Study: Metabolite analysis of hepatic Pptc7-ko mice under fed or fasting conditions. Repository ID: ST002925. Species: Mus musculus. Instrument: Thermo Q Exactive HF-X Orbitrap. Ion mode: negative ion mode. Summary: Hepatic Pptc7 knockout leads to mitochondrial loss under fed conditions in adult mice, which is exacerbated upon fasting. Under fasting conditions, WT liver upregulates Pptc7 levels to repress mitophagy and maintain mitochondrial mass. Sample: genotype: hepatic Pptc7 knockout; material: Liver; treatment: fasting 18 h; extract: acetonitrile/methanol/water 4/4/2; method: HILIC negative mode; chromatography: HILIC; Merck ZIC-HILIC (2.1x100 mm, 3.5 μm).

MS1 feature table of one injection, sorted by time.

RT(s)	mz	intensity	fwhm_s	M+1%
28	403.2638	3.5e6	2	-
28	162.9814	3.0e6	31	-
28	428.2472	2.9e6	2	-
28	156.0003	2.8e6	30	-
28	430.2630	2.5e6	2	-
28	135.9700	2.4e6	17	-
28	116.0243	1.4e6	8	-
28	240.0584	1.3e6	4	-
28	466.2847	1.3e6	3	-
28	217.8776	1.2e6	4	-
28	149.0085	1.1e6	3	-
28	166.0395	7.0e5	3	-
28	225.0614	5.8e5	2	-
29	235.9530	4.3e6	29	-
29	284.0085	3.3e6	4	-
29	91.0210	3.0e6	4	-
29	144.0478	2.3e6	3	-
29	337.1859	2.2e6	2	-
29	453.2521	2.0e6	3	-
29	449.1801	1.8e6	2	-
29	406.2361	1.8e6	3	-
29	136.9902	1.7e6	31	-
29	319.9755	1.6e6	3	-
29	653.4058	1.5e6	2	-
29	158.9381	1.4e6	33	-
29	270.0274	1.4e6	3	-
29	157.0049	8.5e5	29	-
29	315.0753	8.1e5	4	-
29	358.2122	5.0e6	2	22
29	303.1998	4.4e6	2	-
29	374.7227	4.2e6	2	-
29	420.2493	3.1e6	2	-
29	214.1264	3.0e6	2	-
29	489.2778	2.7e6	3	-
29	167.1432	1.9e6	2	-
29	281.1421	1.8e6	3	-
29	247.1698	1.8e6	3	-
29	375.3818	1.6e6	2	101
29	291.1993	1.4e6	2	-
29	413.2215	1.3e6	2	-
29	377.9768	1.3e6	2	-
29	181.0532	1.1e6	2	-
29	567.2993	1.0e6	3	-
29	194.9391	8.7e5	4	-
29	365.9594	7.3e5	4	-
30	499.3097	5.3e6	4	32
30	221.1541	4.2e6	2	-
30	335.9834	3.4e6	2	-
30	289.1777	3.0e6	3	-
30	497.3291	3.0e6	2	-
30	283.9909	2.7e6	3	-
30	415.3209	2.7e6	3	-
30	750.4063	2.3e6	2	-
30	543.2966	2.1e6	3	-
30	349.9828	1.5e6	3	-
30	276.9424	7.2e5	5	-
30	106.9797	6.8e5	4	-
30	510.2598	5.8e5	5	-
30	243.9772	5.3e6	5	-
30	128.0707	5.0e6	3	-
30	173.9566	4.8e6	5	-
30	96.9590	4.4e6	4	-
30	134.0059	3.9e6	3	-
30	413.1982	3.6e6	3	-
30	84.9501	3.5e6	32	-
30	425.2212	3.5e6	2	-
30	183.0039	3.3e6	3	-
30	303.9983	3.2e6	3	-
30	511.2730	3.0e6	7	31
30	289.6422	2.6e6	3	-
30	293.9535	2.4e6	3	-
30	404.2838	2.0e6	2	-
30	176.0200	1.9e6	4	-
30	123.9011	1.8e6	15	-
30	511.3453	1.7e6	2	-
30	107.0491	1.6e6	4	-
30	290.2773	1.6e6	2	-
30	216.9485	9.2e5	2	-
30	155.9460	7.6e5	3	-
30	255.9602	5.8e5	5	-
31	129.0546	5.3e6	3	-
31	276.0695	5.0e6	2	-
31	383.2204	4.8e6	3	-
31	606.3833	3.6e6	2	-
31	414.2315	3.2e6	2	-
31	167.0372	1.1e6	4	-
31	125.8988	9.1e5	3	-
31	715.4206	5.5e6	2	-
31	658.5155	5.4e6	2	-
31	449.1735	4.9e6	3	-
31	430.2050	4.7e6	2	-
31	414.2683	4.6e6	2	-
31	361.2359	4.4e6	3	-
31	135.9885	2.9e6	4	-
31	416.2837	2.9e6	2	-
31	104.0165	1.3e6	4	-
32	295.2638	3.5e6	2	-
32	365.2670	1.9e6	4	-
32	458.2376	1.2e6	3	-
32	380.1892	5.0e6	2	-
32	241.2169	5.0e6	2	-
32	273.6913	4.9e6	2	-
32	395.2913	4.4e6	3	-
32	274.2751	3.6e6	2	-
32	315.1967	3.6e6	2	-
32	193.0863	3.2e6	2	-
32	79.9562	1.6e6	5	-
33	93.0335	4.1e6	3	-
33	112.6905	4.1e6	4	-
33	557.4566	2.7e6	3	-
33	374.9385	1.8e6	4	-
33	522.3254	1.4e6	3	-
33	764.5503	5.6e6	2	-
33	152.9770	4.7e6	2	-
33	306.1742	3.7e6	2	-
33	112.6271	3.5e6	2	-
33	299.2592	1.9e6	3	-
33	459.2013	1.8e6	4	-
34	157.1225	3.8e6	2	-
34	112.4320	2.7e6	2	-
34	98.9479	2.0e6	3	-
34	113.2803	1.7e6	3	-
34	88.0393	1.3e6	3	-
34	450.2313	4.7e6	2	-
34	494.2936	4.2e6	2	-
34	527.2680	3.1e6	6	-
34	375.1849	2.0e6	3	-
34	394.1710	1.5e6	2	-
35	241.1805	5.1e6	2	-
35	471.3113	4.0e6	2	-
35	271.2276	3.6e6	2	-
35	501.3213	2.9e6	2	-
35	309.1704	2.8e6	2	-
35	295.2277	2.7e6	4	-
35	213.1490	2.7e6	2	-
35	371.2437	2.7e6	2	-
35	256.1915	2.2e6	2	-
35	253.1441	2.1e6	2	-
35	407.1679	2.1e6	2	-
35	185.1174	1.8e6	2	-
35	311.2225	9.0e5	2	-
35	362.2048	8.3e5	3	-
35	594.2716	4.7e6	2	-
35	407.2800	3.8e6	2	24
35	200.1285	3.1e6	3	-
35	741.5268	2.0e6	9	-
35	299.1396	1.2e6	2	-
35	465.3216	9.9e5	2	-
35	872.5397	7.1e5	2	-
35	393.2643	5.8e5	5	-
36	329.1900	3.7e6	3	-
36	599.3194	2.8e6	2	-
36	134.0461	2.3e6	2	-
36	128.0343	1.3e6	5	-
36	108.9951	6.8e5	7	-
36	217.0024	1.9e6	4	-
36	73.0284	1.5e6	14	-
36	201.0248	1.3e6	4	-
36	235.9732	9.6e5	4	-
37	488.2373	3.2e6	8	28
37	101.0010	1.6e6	11	-
37	127.0002	1.2e6	4	-
37	166.9929	9.6e5	3	-
37	286.9505	9.2e5	7	-
37	201.9176	7.9e5	3	-
37	276.9913	7.8e5	6	-
37	409.2361	6.8e5	4	-
37	678.2900	6.0e5	4	-
37	156.9899	5.0e6	5	-
37	223.0194	3.6e6	4	-
37	124.0006	3.3e6	5	-
37	103.9755	1.1e6	8	-
38	305.0227	1.2e6	4	-
38	599.2619	7.6e5	5	-
38	116.9714	6.3e5	9	-
38	333.1107	2.6e6	5	16
38	337.2357	1.9e6	4	19
38	360.1296	1.7e6	5	-
38	844.5106	1.5e6	7	51
38	365.2328	1.4e6	6	-
39	810.5296	5.5e6	6	54
39	740.5230	4.2e6	10	-
39	169.0165	4.1e6	6	-
39	188.9855	3.6e6	3	-
39	806.4977	3.4e6	6	51
39	714.5077	3.1e6	9	44
39	857.5170	2.4e6	6	53
39	742.5388	2.2e6	8	53
39	782.4976	1.7e6	4	41
39	883.5337	1.6e6	5	52
39	246.9400	1.6e6	5	-
39	856.5099	1.5e6	5	-
39	530.2790	1.4e6	5	-
39	768.5461	1.3e6	7	24
39	833.5163	1.3e6	7	-
39	832.5115	1.3e6	5	-
39	114.9349	1.3e6	5	-
39	747.5187	1.2e6	6	-
39	870.5266	9.4e5	6	-
39	647.3431	9.4e5	6	-
39	846.5231	7.3e5	7	44
39	195.9914	6.9e5	8	-
39	377.2360	6.7e5	13	-
39	82.9530	4.1e6	3	-
39	760.4921	1.8e6	7	58
39	186.9728	1.4e6	5	-
39	313.9307	8.7e5	4	-
39	375.2204	6.2e5	10	-
40	235.9531	2.3e6	10	-
40	786.5060	1.5e6	7	54
40	197.1539	9.4e5	4	-
40	112.6922	8.5e5	3	-
40	113.2781	8.1e5	5	-
40	330.9631	5.8e5	8	-
40	114.9349	1.2e6	3	-
40	736.4901	1.2e6	6	-
40	434.2368	1.1e6	4	-
40	746.5127	1.0e6	6	-
40	112.9088	9.7e5	5	-
40	748.5255	7.2e5	7	-
40	374.1829	6.9e5	3	-
41	765.5258	4.2e6	7	-
41	432.2207	2.4e6	4	19
41	113.2803	1.3e6	5	-
41	437.2402	1.1e6	9	23
41	388.2526	9.1e5	3	-
41	295.2276	7.0e5	6	-
41	358.9622	5.5e5	6	-
42	116.9274	4.4e6	5	-
42	386.2367	1.8e6	4	34
42	362.2371	1.0e6	4	-
42	848.5420	7.7e5	6	-
42	210.9620	6.8e5	8	-
42	384.2214	6.4e5	4	-
42	360.2213	6.2e5	4	-
42	112.4312	5.6e5	4	-
42	112.3728	5.6e5	2	-
42	130.9431	5.4e6	9	-
42	337.0386	2.3e6	6	29
42	172.9399	2.3e6	4	-
42	227.9819	1.3e6	5	-
42	358.2057	1.2e6	3	-
42	112.6900	1.2e6	6	-
42	356.1898	1.2e6	4	24
42	113.5423	5.9e5	5	-
43	213.9632	3.5e6	4	10
43	627.5007	2.2e6	2	40
43	332.1900	1.6e6	4	-
43	157.1225	1.6e6	4	-
43	354.1746	1.5e6	3	-
43	134.8936	1.2e6	5	-
43	112.6268	7.7e5	5	-
43	131.9432	7.5e5	8	-
43	100.9325	5.5e6	9	-
43	212.0051	4.6e6	4	-
43	135.9700	2.8e6	38	-
43	330.1745	1.7e6	4	-
43	115.9195	1.1e6	10	-
44	271.2278	1.7e6	4	19
44	143.1068	9.7e5	4	-
44	328.1586	6.0e5	5	-
44	107.9192	6.0e5	2	-
44	105.9191	3.6e6	3	-
44	202.0536	2.4e6	4	-
44	103.9199	1.6e6	3	-
44	113.0640	1.2e6	2	-
44	304.1586	1.1e6	4	-
44	228.0005	9.0e5	4	-
44	253.1807	7.4e5	4	-
44	372.1850	7.3e5	3	-
44	101.9328	6.5e5	10	-
44	101.9218	6.3e5	2	-
45	202.0172	1.9e6	4	-
45	736.5215	2.6e6	4	54
45	243.1962	1.5e6	4	-
45	353.0332	9.7e5	3	-
45	252.0365	6.1e5	4	-
46	241.1805	1.3e6	4	-
46	115.0753	9.8e5	6	-
46	866.5054	9.6e5	3	34
46	182.0450	9.2e5	4	-
46	96.0080	6.2e5	6	-
46	309.1707	9.9e5	5	-
46	257.9897	7.6e5	7	-
46	234.9284	5.9e5	18	-
47	293.1756	3.7e6	4	16
47	171.1018	1.9e6	14	-
47	228.0695	7.2e5	4	-
47	210.9311	5.9e5	15	-
48	236.1049	9.8e5	4	-
48	221.1542	9.7e5	4	-
48	127.0139	7.0e5	6	-
48	487.3059	6.8e5	4	-
48	103.0390	5.6e5	52	-
48	188.0380	1.2e6	4	-
48	91.0291	1.1e6	40	-
48	215.1646	7.2e5	6	-
48	494.2948	6.7e5	4	-
48	130.9562	6.4e5	11	-
48	379.2508	5.9e5	12	-
49	84.9501	3.7e6	12	-
49	173.9566	2.7e6	56	-
49	817.5025	2.6e6	3	49
49	370.8684	2.5e6	17	27
49	174.9538	1.9e6	55	-
49	208.9339	1.7e6	14	-
49	349.2017	1.6e6	8	25
49	819.5171	1.5e6	4	60
49	101.0233	1.2e6	6	-
49	492.2787	9.3e5	8	47
49	426.1954	9.2e5	4	-
49	112.9067	8.9e5	8	-
49	277.0593	7.6e5	4	-
49	293.9450	7.4e5	16	-
49	287.9940	6.4e5	8	-
49	494.8279	6.4e5	18	29
49	430.8351	5.5e5	12	37
49	232.9785	3.9e6	56	-
49	181.9909	3.1e6	4	9
49	248.9386	2.1e6	3	-
49	482.2942	1.6e6	5	29
49	312.8983	1.5e6	17	12
49	294.8878	1.3e6	17	-
49	267.1599	9.9e5	13	-
49	474.2324	9.4e5	4	36
49	476.2476	8.2e5	4	47
49	480.2785	7.7e5	5	37
49	155.9460	6.2e5	40	-
49	431.2102	5.6e5	7	-
50	335.2225	2.3e6	8	23
50	336.9093	1.2e6	57	-
50	253.1441	8.1e5	17	-
50	180.0328	6.6e5	7	-
50	270.2072	6.4e5	3	-
50	771.5177	1.1e6	5	44
51	248.0053	1.7e6	3	-
51	83.0240	6.5e5	46	-
51	253.0173	1.4e6	3	-
51	769.5025	8.3e5	5	39
51	140.9075	5.8e5	6	-
52	142.9523	3.4e6	3	-
52	137.0234	2.6e6	8	10
52	138.9396	2.3e6	3	-
52	139.9777	7.8e5	3	-
53	178.8796	2.4e6	5	-
53	146.9074	2.3e6	9	-
53	157.9000	2.0e6	3	-
53	193.9497	1.4e6	3	-
53	180.8781	1.1e6	5	-
53	148.9056	1.0e6	8	-
53	236.0593	3.0e6	7	10
53	239.1648	1.2e6	19	-
54	349.9828	1.2e6	6	-
54	311.0606	9.9e5	3	-
54	90.0008	7.7e5	4	-
54	314.0351	7.1e5	3	-
54	340.1179	6.3e5	2	-
54	186.0512	6.3e5	3	-
54	178.0536	5.7e5	7	-
54	371.2435	5.6e5	12	-
54	159.1017	8.5e5	16	-
55	279.9952	1.2e6	3	-
55	341.1600	6.3e5	4	-
57	351.2175	2.1e6	20	-
57	125.0346	1.5e6	3	-
57	231.9431	6.5e5	4	-
57	244.8968	2.9e6	4	-
57	276.9426	6.7e5	37	-
57	296.8009	5.6e5	4	-
58	333.1107	5.0e6	5	21
58	254.9607	3.5e6	49	-
58	340.1397	3.2e6	4	18
58	396.9304	1.0e6	56	-
58	339.0901	7.1e5	4	-
58	417.0677	6.2e5	4	-
58	308.0113	1.3e6	3	-
58	336.9633	6.7e5	15	-
59	213.0432	7.4e5	5	-
59	96.9590	2.1e6	8	-
61	257.1754	1.1e6	16	-
61	157.0860	8.1e5	27	-
61	142.9565	7.6e5	7	-
61	185.1175	7.3e5	23	-
61	85.0033	1.8e6	43	-
61	471.3111	1.6e6	5	32
62	135.0441	3.8e6	13	9
62	177.0396	2.7e6	4	-
62	228.1600	1.3e6	7	-
62	217.0170	1.2e6	6	-
62	255.1598	1.1e6	9	-
62	473.3270	9.8e5	7	42
62	143.0703	6.3e5	16	-
62	145.0496	5.9e5	15	-
62	173.1174	5.6e5	15	-
62	232.9613	3.0e6	5	-
62	268.0308	1.3e6	13	-
62	149.0598	1.2e6	10	-
62	137.0347	9.5e5	7	-
62	213.1490	8.8e5	12	-
62	529.2842	8.7e5	8	-
